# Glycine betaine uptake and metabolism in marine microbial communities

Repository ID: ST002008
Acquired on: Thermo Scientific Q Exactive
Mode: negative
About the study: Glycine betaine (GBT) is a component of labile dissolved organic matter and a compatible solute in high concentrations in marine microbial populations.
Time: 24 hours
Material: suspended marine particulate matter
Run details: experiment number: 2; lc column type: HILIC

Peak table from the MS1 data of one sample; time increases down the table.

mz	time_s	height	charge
147.029	680	1.2e5	-
60.957	681	4.2e5	-
100.039	681	1.0e5	-
60.870	683	6.7e5	-
120.056	685	6.8e5	-
61.003	685	6.3e5	-
131.035	685	6.3e5	-
130.040	685	6.1e5	-
134.035	685	5.3e5	-
122.035	685	4.7e5	-
133.051	685	4.5e5	-
163.062	685	4.4e5	-
159.067	685	4.3e5	-
118.040	685	4.0e5	-
175.062	685	3.7e5	-
147.067	685	3.0e5	-
124.051	685	2.9e5	-
162.067	685	2.7e5	-
138.066	685	1.9e5	-
93.033	685	3.3e5	-
214.080	685	1.6e5	-
61.017	687	5.0e5	-
190.974	687	2.1e5	-
213.074	687	2.1e5	-
102.055	687	1.3e5	-
61.027	688	3.2e5	-
61.036	689	2.5e5	-
337.907	690	4.7e5	-
210.059	690	1.8e5	-
85.028	690	1.3e5	-
188.954	690	1.3e5	-
145.061	691	3.7e5	-
129.091	691	1.5e5	-
181.014	691	1.3e5	-
180.958	692	4.1e5	-
304.921	692	1.0e5	-
60.973	693	1.9e5	-
171.138	693	1.5e5	-
61.009	694	1.9e5	-
144.056	696	2.5e5	-
133.984	696	1.5e5	-
171.006	697	1.4e5	-
131.035	698	3.7e5	-
137.035	698	1.6e5	-
157.051	699	4.1e5	-
72.008	699	1.6e5	-
121.040	699	1.6e5	-
280.906	699	1.5e5	-
88.003	699	1.4e5	-
134.981	699	1.3e5	-
216.089	699	1.3e5	-
201.078	699	1.3e5	-
318.096	700	1.7e5	-
256.947	700	1.2e5	-
80.916	700	1.2e5	-
78.918	700	1.1e5	-
118.040	701	3.9e5	-
65.997	701	1.9e5	-
173.083	701	1.6e5	-
188.954	701	1.3e5	-
265.911	701	1.2e5	-
61.005	702	3.0e5	-
60.978	702	2.5e5	-
272.925	702	8.3e4	-
238.949	703	2.3e5	-
227.992	705	2.3e5	-
61.027	706	2.7e5	-
60.979	706	2.3e5	-
246.930	706	2.1e5	-
346.056	708	2.2e5	-
80.011	708	2.0e5	-
211.037	708	1.6e5	-
139.031	708	1.6e5	-
116.933	708	1.2e5	-
60.973	709	2.1e5	-
92.049	709	1.7e5	-
100.003	709	1.2e5	-
129.091	709	1.2e5	-
82.029	710	6.9e5	-
105.045	710	6.1e5	-
122.035	710	6.1e5	-
66.009	710	5.7e5	-
107.024	710	5.4e5	-
159.067	710	5.2e5	-
131.035	710	5.1e5	-
124.051	710	4.7e5	-
65.997	710	4.3e5	-
110.035	710	4.3e5	-
99.019	710	3.5e5	-
147.067	710	3.2e5	-
61.036	710	2.9e5	-
97.040	710	2.7e5	-
125.035	710	2.7e5	-
187.062	710	2.4e5	-
134.071	710	2.2e5	-
96.056	710	2.1e5	-
202.073	710	1.7e5	-
190.073	710	1.6e5	-
113.035	710	1.6e5	-
96.008	710	1.5e5	-
